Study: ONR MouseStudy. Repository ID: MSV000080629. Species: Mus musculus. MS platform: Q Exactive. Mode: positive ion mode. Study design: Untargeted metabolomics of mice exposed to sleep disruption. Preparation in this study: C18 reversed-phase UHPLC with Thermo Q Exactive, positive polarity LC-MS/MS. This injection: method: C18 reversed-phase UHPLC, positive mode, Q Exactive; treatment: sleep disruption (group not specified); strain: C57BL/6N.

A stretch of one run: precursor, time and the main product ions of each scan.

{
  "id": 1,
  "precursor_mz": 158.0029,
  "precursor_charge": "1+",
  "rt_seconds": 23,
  "peak_list": [[55.9349, 12.8], [56.9653, 4.5], [58.0656, 3.7], [70.0655, 4.9], [78.9972, 7.6], [84.9599, 8.3], [88.9684, 3.5], [90.9477, 3.9], [97.0076, 35.4], [98.0601, 17.5], [106.9920, 42.5], [111.9683, 5.1], [112.0757, 4.3], [116.0707, 15.8], [125.0025, 100.0], [125.9609, 3.2], [128.9507, 12.8], [130.9823, 4.6], [135.9454, 8.3], [141.0182, 14.0], [143.0340, 4.2], [144.9971, 3.0], [146.9612, 10.5], [153.9560, 5.6]]
}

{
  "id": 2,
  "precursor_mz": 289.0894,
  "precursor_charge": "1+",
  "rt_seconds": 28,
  "peak_list": [[62.8912, 3.3], [84.9596, 8.3], [90.9767, 48.5], [177.1405, 4.1], [190.9719, 3.9], [220.9350, 15.7], [237.9079, 7.7], [248.7193, 3.8], [248.9007, 9.3], [257.0630, 52.5], [258.0667, 5.6], [258.9911, 4.3], [289.0896, 100.0]]
}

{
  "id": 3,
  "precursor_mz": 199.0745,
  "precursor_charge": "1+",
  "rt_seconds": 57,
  "peak_list": [[55.9349, 18.7], [69.0702, 3.3], [74.0967, 54.3], [88.9685, 20.8], [100.0755, 15.8], [106.9921, 12.6], [107.0491, 13.6], [107.0856, 3.4], [107.9504, 5.6], [111.0439, 9.2], [118.0461, 4.0], [125.0027, 27.1], [125.0599, 3.5], [125.9611, 8.9], [128.9508, 100.0], [135.9453, 28.8], [139.0388, 5.2], [146.9612, 61.1], [153.9563, 18.6], [154.0862, 3.4], [158.0028, 18.5], [158.9614, 32.3], [174.9853, 34.0], [176.0133, 5.4], [176.9825, 37.2], [194.9433, 9.5], [194.9910, 4.5]]
}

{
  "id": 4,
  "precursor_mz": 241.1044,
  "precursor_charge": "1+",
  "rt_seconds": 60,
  "peak_list": [[88.9530, 4.4], [123.8835, 4.0], [141.0760, 3.7], [194.9431, 38.0], [217.9597, 25.1], [241.1048, 100.0]]
}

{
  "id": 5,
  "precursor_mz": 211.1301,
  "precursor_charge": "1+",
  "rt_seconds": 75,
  "peak_list": [[80.9481, 7.6], [137.0598, 100.0], [138.0631, 10.6], [147.0441, 6.9], [151.0752, 3.2], [168.0775, 3.4], [179.0701, 9.9], [211.1301, 55.1]]
}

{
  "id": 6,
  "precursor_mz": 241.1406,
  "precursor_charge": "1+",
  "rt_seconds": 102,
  "peak_list": [[66.9441, 2.9], [84.9601, 5.2], [163.0392, 4.6], [163.9205, 3.6], [167.0704, 4.4], [181.1237, 4.2], [194.9433, 24.5], [201.0437, 5.5], [204.9442, 3.6], [217.0383, 24.3], [217.9596, 4.6], [219.0317, 5.0], [235.0501, 5.7], [241.1414, 100.0]]
}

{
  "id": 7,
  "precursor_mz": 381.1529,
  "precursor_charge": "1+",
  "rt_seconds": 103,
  "peak_list": [[69.0107, 5.4], [84.9775, 5.1], [158.9151, 6.1], [237.2419, 5.6], [280.0396, 6.3], [306.1071, 25.9], [381.1521, 100.0]]
}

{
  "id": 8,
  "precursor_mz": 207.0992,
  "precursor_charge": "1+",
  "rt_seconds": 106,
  "peak_list": [[58.0658, 6.9], [60.0811, 3.9], [84.9598, 82.2], [102.9701, 15.5], [111.0440, 2.8], [119.0851, 4.0], [120.9806, 2.7], [125.9862, 19.5], [143.9968, 41.1], [147.0804, 21.5], [149.0598, 48.9], [162.0069, 3.1], [165.1137, 4.6], [174.9852, 10.0], [184.9692, 42.9], [190.1228, 2.6], [207.0992, 100.0]]
}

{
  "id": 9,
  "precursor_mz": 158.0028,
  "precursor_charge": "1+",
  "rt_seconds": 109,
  "peak_list": [[55.9349, 35.3], [72.9374, 6.2], [78.9972, 7.9], [88.9685, 9.0], [90.9477, 8.4], [97.0076, 33.1], [106.9919, 43.2], [107.9504, 6.2], [125.0025, 100.0], [125.9610, 9.9], [128.9507, 36.3], [135.9453, 19.3], [146.9613, 27.4], [153.9559, 14.7]]
}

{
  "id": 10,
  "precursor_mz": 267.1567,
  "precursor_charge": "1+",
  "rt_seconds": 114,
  "peak_list": [[61.9770, 2.5], [91.0543, 2.7], [109.1010, 3.0], [136.0621, 9.6], [220.9065, 3.9], [267.1563, 100.0]]
}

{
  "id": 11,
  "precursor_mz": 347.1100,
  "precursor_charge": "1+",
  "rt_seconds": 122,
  "peak_list": [[52.9512, 4.9], [79.8986, 5.3], [91.9278, 7.1], [113.0597, 7.4], [140.0680, 100.0], [347.1097, 58.9]]
}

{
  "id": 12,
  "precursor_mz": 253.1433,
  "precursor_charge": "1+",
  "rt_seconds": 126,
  "peak_list": [[57.0704, 6.6], [71.0857, 8.6], [81.0703, 5.8], [87.0439, 5.9], [94.9847, 5.7], [103.0392, 5.6], [104.1070, 12.6], [109.0648, 5.9], [111.0433, 6.5], [137.0602, 6.9], [189.1272, 7.8], [195.0987, 8.3], [217.1214, 9.5], [228.9143, 8.4], [235.1319, 10.6], [253.1410, 100.0]]
}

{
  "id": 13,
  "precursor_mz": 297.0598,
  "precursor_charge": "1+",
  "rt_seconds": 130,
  "peak_list": [[81.9486, 6.7], [84.9600, 17.9], [103.0494, 7.7], [190.0261, 16.5], [204.9328, 30.9], [208.0370, 52.1], [209.0450, 84.7], [214.9181, 15.0], [232.9282, 97.3], [245.0689, 30.3], [250.9385, 63.5], [297.0605, 100.0]]
}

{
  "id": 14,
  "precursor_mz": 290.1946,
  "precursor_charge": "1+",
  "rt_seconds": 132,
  "peak_list": [[58.9307, 4.7], [84.9596, 9.5], [90.9766, 100.0], [129.0696, 6.7], [135.0803, 9.9], [163.0752, 11.7], [165.0801, 7.8], [167.0701, 29.1], [168.0735, 12.2], [169.0750, 36.3], [209.1532, 9.0], [215.1176, 7.1], [220.9347, 12.2], [224.8713, 7.0], [227.1020, 7.6], [237.9095, 7.4], [239.0219, 6.7], [241.2747, 5.8], [243.0895, 8.1], [255.1596, 6.3], [271.0854, 12.3]]
}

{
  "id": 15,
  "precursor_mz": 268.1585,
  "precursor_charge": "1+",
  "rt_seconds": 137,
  "peak_list": [[56.9653, 11.4], [62.9525, 11.0], [64.9978, 10.8], [81.0701, 13.9], [84.0788, 10.6], [93.0701, 14.7], [95.0850, 11.4], [107.0855, 11.0], [109.1011, 17.9], [133.1009, 10.9], [136.0619, 23.1], [149.0950, 15.5], [153.0543, 10.9], [173.0952, 13.0], [177.0536, 12.6], [178.0574, 11.4], [181.0832, 19.3], [189.1281, 13.0], [203.1434, 14.0], [205.0447, 11.7], [215.1440, 16.8], [221.0820, 16.6], [231.1390, 17.0], [233.1546, 14.8], [249.1473, 22.2], [251.1634, 21.1], [261.9097, 14.0], [268.1573, 100.0]]
}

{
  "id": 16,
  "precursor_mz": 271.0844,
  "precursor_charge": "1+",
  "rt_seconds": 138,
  "peak_list": [[56.9653, 18.9], [74.0968, 5.4], [84.9597, 100.0], [102.9703, 21.8], [143.0013, 7.5], [155.0705, 6.5], [161.0121, 58.8], [167.0378, 6.1], [177.0552, 5.3], [185.0477, 41.3], [192.9106, 29.0], [203.0606, 11.4], [213.0438, 9.1], [217.1241, 6.8], [220.9056, 7.3], [230.1427, 6.1], [231.0535, 20.1], [248.9006, 23.3], [253.0737, 9.8], [266.9112, 8.3], [271.0849, 70.5]]
}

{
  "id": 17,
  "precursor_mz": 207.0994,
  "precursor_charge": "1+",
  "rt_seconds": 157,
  "peak_list": [[58.0655, 3.3], [84.9598, 100.0], [102.9703, 18.4], [109.0647, 6.0], [119.0854, 4.2], [120.9807, 5.4], [125.9862, 25.9], [143.9968, 43.8], [147.0802, 5.4], [147.1167, 4.4], [148.0869, 4.0], [149.0599, 17.5], [149.0958, 6.6], [161.0601, 7.5], [161.0960, 5.8], [165.1136, 16.3], [166.0970, 5.3], [174.9855, 4.0], [184.9692, 11.6], [189.0899, 6.8], [207.0993, 20.2]]
}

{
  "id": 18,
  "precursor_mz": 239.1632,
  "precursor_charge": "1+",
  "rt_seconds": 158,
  "peak_list": [[55.0184, 8.3], [67.0546, 4.8], [69.0702, 8.3], [71.0492, 5.5], [81.0701, 7.8], [83.0492, 4.9], [83.0854, 8.4], [84.9597, 7.8], [89.0597, 14.6], [95.0854, 5.3], [97.0649, 22.4], [105.0702, 5.1], [109.0647, 6.4], [119.0856, 5.9], [123.0425, 4.8], [123.0806, 31.6], [125.0960, 6.1], [133.1014, 6.3], [137.0593, 6.0], [147.1171, 5.9], [151.0755, 15.5], [151.1119, 5.3], [161.1319, 6.5], [179.1055, 5.9], [203.1426, 14.8], [221.1171, 7.2], [221.1536, 21.4], [239.1616, 100.0]]
}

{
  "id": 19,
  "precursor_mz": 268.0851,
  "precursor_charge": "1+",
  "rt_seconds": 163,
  "peak_list": [[136.0620, 3.6], [171.0327, 6.7], [189.0437, 3.6], [209.0489, 7.3], [227.0592, 51.4], [228.0624, 4.3], [245.0695, 100.0], [246.0727, 10.0], [249.1113, 4.2], [263.0798, 41.9], [264.0843, 5.2]]
}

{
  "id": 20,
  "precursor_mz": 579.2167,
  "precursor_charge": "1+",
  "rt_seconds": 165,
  "peak_list": [[123.0439, 49.1], [124.0474, 16.9], [139.0388, 12.6], [140.0418, 4.3], [147.0439, 10.0], [148.0475, 4.6], [151.0389, 80.6], [152.0424, 33.9], [153.0546, 9.3], [154.0578, 4.1], [163.0390, 16.3], [164.0426, 7.7], [165.0546, 11.7], [166.0586, 4.9], [181.0494, 62.0], [182.0529, 29.3], [183.0549, 4.4], [217.0494, 6.3], [218.0531, 6.3], [245.0442, 100.0], [246.0475, 79.2], [247.0495, 13.6], [277.1041, 4.1], [325.1042, 13.0], [398.0971, 4.2], [425.0864, 23.2], [426.0901, 58.0], [427.0922, 16.2]]
}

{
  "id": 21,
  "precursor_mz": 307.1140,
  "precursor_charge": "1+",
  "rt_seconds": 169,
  "peak_list": [[86.0967, 2.7], [89.8869, 1.3], [91.9240, 1.4], [95.0855, 1.6], [121.0658, 1.4], [126.1275, 2.7], [173.1183, 1.6], [208.0977, 2.1], [232.0721, 1.7], [235.9433, 1.2], [253.1445, 1.7], [280.9611, 1.2], [291.8357, 1.3], [294.8838, 1.7], [307.1152, 100.0]]
}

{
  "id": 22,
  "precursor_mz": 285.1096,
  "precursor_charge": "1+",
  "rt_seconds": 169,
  "peak_list": [[57.0340, 14.1], [161.0596, 13.0], [165.0703, 4.6], [167.0334, 4.2], [193.0647, 5.5], [211.0961, 10.9], [221.0594, 18.9], [222.0639, 5.0], [225.0912, 21.3], [226.0946, 3.9], [253.0857, 100.0], [254.0893, 22.5], [285.1104, 29.2]]
}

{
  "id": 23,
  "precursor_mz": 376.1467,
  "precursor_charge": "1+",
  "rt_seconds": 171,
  "peak_list": [[81.0336, 7.5], [107.0491, 14.1], [125.0599, 4.9], [135.0804, 7.2], [137.0597, 38.0], [147.0442, 5.7], [149.0599, 7.3], [151.0390, 100.0], [151.0756, 6.2], [152.0424, 5.4], [153.0544, 10.4], [157.0649, 7.7], [161.0599, 7.9], [163.0754, 68.6], [165.0546, 6.3], [167.0703, 6.9], [175.0755, 6.0], [178.0624, 14.8], [179.0705, 4.9], [181.0856, 22.2], [189.0915, 14.3], [191.0696, 7.2], [195.0654, 8.3], [196.0726, 10.7], [203.0706, 14.4], [205.0867, 6.1], [221.0809, 5.5], [327.1227, 7.5]]
}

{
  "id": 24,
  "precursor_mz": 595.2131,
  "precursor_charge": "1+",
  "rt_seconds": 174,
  "peak_list": [[162.0670, 3.4], [175.0367, 100.0], [176.0400, 11.0], [192.0780, 3.6], [203.0688, 4.8], [205.0476, 11.9], [217.0845, 4.4], [383.1133, 3.0], [565.2006, 3.2], [595.2165, 35.6]]
}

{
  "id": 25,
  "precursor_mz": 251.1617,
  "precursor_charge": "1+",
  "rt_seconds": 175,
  "peak_list": [[104.1070, 1.1], [199.0641, 1.0], [211.0625, 1.6], [229.0747, 18.2], [233.1532, 1.0], [235.0606, 1.4], [247.0853, 7.6], [251.1615, 100.0]]
}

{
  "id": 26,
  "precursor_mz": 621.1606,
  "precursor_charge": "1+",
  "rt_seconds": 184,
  "peak_list": [[54.9022, 4.2], [108.0443, 7.8], [123.0445, 17.2], [151.0388, 5.9], [156.0115, 26.4], [156.0770, 29.3], [165.0550, 6.9], [181.0490, 6.8], [193.0497, 55.5], [194.0527, 4.4], [205.0480, 46.5], [218.0230, 5.4], [245.0443, 17.7], [257.0453, 4.8], [301.9403, 4.5], [311.0803, 100.0], [312.0813, 10.0], [355.0478, 5.3], [370.8997, 4.9], [405.1774, 4.4], [429.1486, 4.8], [437.0851, 21.7], [469.1137, 4.8]]
}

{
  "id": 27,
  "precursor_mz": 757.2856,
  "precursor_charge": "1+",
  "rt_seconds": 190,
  "peak_list": [[60.9156, 5.2], [140.0681, 11.6], [171.9208, 6.8], [270.1529, 6.6], [294.0837, 9.3], [298.8216, 6.5], [325.1043, 100.0], [326.1089, 8.1], [453.6579, 7.5], [455.1662, 25.2]]
}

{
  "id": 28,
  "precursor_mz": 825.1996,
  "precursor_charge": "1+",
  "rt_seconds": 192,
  "peak_list": [[229.0110, 38.4], [230.0148, 4.0], [233.0782, 12.9], [409.0900, 54.7], [410.0930, 10.7], [439.1001, 100.0], [440.1036, 18.4], [457.1106, 3.1]]
}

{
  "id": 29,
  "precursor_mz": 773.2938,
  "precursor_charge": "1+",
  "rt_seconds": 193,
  "peak_list": [[131.0493, 10.7], [137.0595, 5.1], [150.0676, 5.2], [162.0676, 6.6], [175.0367, 24.9], [207.0289, 17.6], [209.0439, 8.6], [233.0444, 6.2], [263.0547, 16.5], [387.1076, 100.0], [388.1105, 21.9]]
}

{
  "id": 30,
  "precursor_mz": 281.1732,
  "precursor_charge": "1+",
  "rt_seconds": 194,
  "peak_list": [[67.0547, 9.9], [69.0704, 11.4], [79.0545, 11.4], [81.0703, 21.7], [85.0651, 12.5], [93.0699, 14.1], [95.0856, 16.4], [97.0648, 17.7], [107.0855, 18.8], [109.1013, 14.2], [121.1011, 18.2], [131.0855, 15.8], [135.1169, 10.8], [139.1114, 12.8], [143.0704, 15.4], [143.0854, 13.1], [145.1012, 10.5], [149.0962, 18.5], [151.0758, 11.3], [161.1330, 11.3], [169.0860, 11.5], [185.1326, 12.1], [199.1483, 10.5], [203.1429, 12.4], [245.1546, 15.6], [263.1635, 25.0], [263.2006, 13.1], [281.1725, 100.0]]
}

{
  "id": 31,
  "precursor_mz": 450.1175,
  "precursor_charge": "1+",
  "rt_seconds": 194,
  "peak_list": [[229.0109, 54.1], [230.0138, 4.1], [409.0896, 100.0], [410.0932, 25.3], [427.1014, 5.1]]
}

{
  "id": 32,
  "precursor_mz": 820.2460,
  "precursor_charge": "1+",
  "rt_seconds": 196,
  "peak_list": [[54.0644, 3.7], [58.0206, 3.8], [131.0493, 7.8], [161.0596, 31.7], [162.0674, 17.5], [192.0776, 22.3], [199.1687, 4.8], [207.0288, 19.0], [337.0713, 6.2], [367.0817, 49.8], [368.0832, 7.1], [387.1076, 100.0], [388.1089, 11.6], [399.1047, 6.2], [417.1182, 79.9], [418.1199, 17.3]]
}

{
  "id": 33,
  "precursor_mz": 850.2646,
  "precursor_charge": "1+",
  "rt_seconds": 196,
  "peak_list": [[72.9907, 4.0], [72.9945, 4.5], [84.0310, 4.3], [84.9889, 3.9], [91.9247, 5.8], [91.9299, 5.3], [132.0567, 5.3], [161.0597, 24.3], [177.0547, 6.5], [192.0788, 34.4], [193.0817, 5.7], [205.0482, 8.0], [302.3259, 5.4], [367.0815, 58.4], [368.0865, 8.9], [417.1180, 100.0], [418.1216, 8.9], [457.0544, 4.9], [504.4600, 5.6]]
}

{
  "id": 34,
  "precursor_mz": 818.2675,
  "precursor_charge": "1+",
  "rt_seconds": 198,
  "peak_list": [[131.0494, 9.2], [161.0601, 12.4], [162.0675, 38.1], [163.0749, 3.4], [207.0285, 6.6], [337.0708, 30.1], [338.0751, 6.2], [369.0966, 8.2], [387.1080, 100.0], [388.1113, 17.9]]
}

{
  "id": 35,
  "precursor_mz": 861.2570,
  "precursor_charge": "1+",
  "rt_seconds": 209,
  "peak_list": [[91.8779, 4.6], [136.8531, 4.6], [205.0476, 100.0], [206.0512, 10.6], [232.0708, 17.8], [263.1953, 5.8], [451.0987, 29.1], [558.5909, 5.5]]
}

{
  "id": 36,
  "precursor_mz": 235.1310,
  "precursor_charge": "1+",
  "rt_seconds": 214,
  "peak_list": [[57.0340, 1.3], [57.0704, 2.9], [79.0546, 1.4], [81.0701, 1.5], [91.0544, 1.4], [93.0700, 7.1], [95.0855, 2.8], [105.0699, 3.3], [107.0857, 2.9], [109.0647, 1.4], [119.0856, 4.3], [121.0650, 1.4], [121.1010, 2.7], [131.0852, 1.3], [133.1015, 3.0], [145.1010, 3.2], [147.1167, 3.6], [149.0961, 1.3], [161.1326, 4.2], [175.0758, 4.5], [175.1487, 4.6], [177.0542, 1.6], [179.1066, 3.0], [189.1644, 3.0], [199.1487, 2.8], [210.9526, 1.4], [217.1593, 4.0], [235.1307, 100.0]]
}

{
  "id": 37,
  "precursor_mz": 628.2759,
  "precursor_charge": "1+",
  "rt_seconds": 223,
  "peak_list": [[131.0491, 12.3], [137.0595, 23.5], [149.0596, 3.3], [151.0392, 99.4], [152.0420, 3.0], [163.0753, 3.8], [165.0546, 3.8], [167.0705, 13.2], [175.0752, 3.5], [181.0494, 14.7], [191.0703, 100.0], [192.0738, 12.0], [195.0650, 3.6], [209.0810, 5.1], [233.0815, 3.3], [263.0907, 5.8], [355.1182, 4.6], [387.1435, 15.5], [509.5838, 3.2]]
}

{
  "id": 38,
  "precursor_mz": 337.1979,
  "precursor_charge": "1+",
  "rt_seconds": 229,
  "peak_list": [[56.9651, 5.5], [90.9769, 6.1], [170.9590, 7.6], [180.0921, 5.8], [337.1997, 100.0]]
}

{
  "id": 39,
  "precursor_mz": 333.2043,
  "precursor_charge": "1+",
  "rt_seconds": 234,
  "peak_list": [[55.0548, 5.3], [60.0449, 6.5], [67.0547, 6.0], [69.0704, 7.3], [81.0701, 12.3], [93.0698, 5.5], [95.0856, 9.0], [107.0858, 9.2], [109.1013, 6.1], [121.1009, 9.3], [123.1174, 5.7], [137.0596, 22.5], [147.0804, 7.0], [167.0703, 21.2], [171.1173, 8.8], [211.1479, 6.3], [213.2601, 5.5], [231.1371, 11.4], [269.1891, 26.3], [277.1429, 6.4], [287.2010, 12.4], [293.0789, 5.9], [314.2698, 6.7], [315.1942, 27.4], [333.2028, 100.0]]
}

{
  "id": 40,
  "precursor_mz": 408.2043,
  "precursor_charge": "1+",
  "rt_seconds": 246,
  "peak_list": [[80.9481, 8.2], [229.0752, 27.2], [247.0851, 7.1], [257.0454, 8.7], [267.0902, 77.7], [268.0940, 9.9], [285.1007, 100.0], [286.1040, 14.2], [349.1685, 4.3], [367.1796, 13.8], [385.1908, 10.2]]
}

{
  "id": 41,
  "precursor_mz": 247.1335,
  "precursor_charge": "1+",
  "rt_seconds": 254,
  "peak_list": [[124.0870, 91.1], [125.0907, 7.0], [148.0865, 2.9], [159.0441, 4.5], [163.0759, 7.7], [177.0550, 2.9], [187.0750, 3.2], [205.1219, 4.3], [247.1329, 100.0]]
}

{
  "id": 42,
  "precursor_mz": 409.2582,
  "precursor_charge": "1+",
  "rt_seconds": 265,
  "peak_list": [[66.9261, 2.0], [80.9480, 7.5], [90.9768, 2.7], [173.7885, 2.1], [209.1345, 2.0], [233.9094, 2.4], [257.0436, 3.9], [323.1499, 2.4], [351.1853, 4.7], [369.1946, 12.9], [377.2584, 2.1], [387.2055, 3.6], [409.2565, 100.0]]
}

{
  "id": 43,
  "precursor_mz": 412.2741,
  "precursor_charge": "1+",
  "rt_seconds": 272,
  "peak_list": [[54.0441, 4.5], [62.9529, 5.6], [245.8972, 7.2], [255.0906, 6.6], [277.9694, 5.3], [282.9044, 6.0], [312.2930, 5.7], [343.8398, 5.1], [367.1787, 25.9], [412.2751, 100.0]]
}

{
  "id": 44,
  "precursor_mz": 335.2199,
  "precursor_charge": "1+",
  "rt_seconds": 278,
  "peak_list": [[81.0699, 3.0], [83.0859, 2.8], [89.0598, 3.4], [93.0699, 2.9], [97.1010, 2.5], [109.1010, 9.4], [125.0961, 4.0], [133.1006, 3.2], [143.0859, 2.8], [145.1013, 3.1], [161.1323, 3.9], [173.1326, 19.6], [175.1473, 4.4], [179.1056, 3.1], [185.1322, 3.6], [189.1109, 3.4], [197.1322, 3.8], [199.1482, 7.7], [201.1631, 10.2], [213.1638, 3.4], [241.1944, 4.4], [243.2103, 11.3], [253.1944, 9.7], [271.2052, 28.7], [272.2080, 4.3], [289.2153, 8.9], [317.2115, 8.7], [335.2187, 100.0]]
}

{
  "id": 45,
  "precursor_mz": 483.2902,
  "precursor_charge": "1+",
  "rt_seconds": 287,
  "peak_list": [[56.9546, 2.2], [80.9484, 2.8], [90.9770, 2.8], [92.0436, 2.1], [97.1015, 2.8], [107.0851, 2.7], [109.1009, 3.6], [120.0510, 2.4], [121.1012, 2.7], [123.0801, 2.3], [125.0964, 2.9], [140.0683, 4.8], [189.1115, 3.8], [265.0854, 3.3], [393.9901, 2.5], [483.2917, 100.0]]
}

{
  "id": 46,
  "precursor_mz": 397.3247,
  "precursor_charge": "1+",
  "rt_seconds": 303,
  "peak_list": [[80.9478, 3.1], [95.0857, 3.4], [361.2341, 3.1], [373.2268, 4.3], [379.3138, 100.0], [380.3168, 37.8], [397.3240, 29.6]]
}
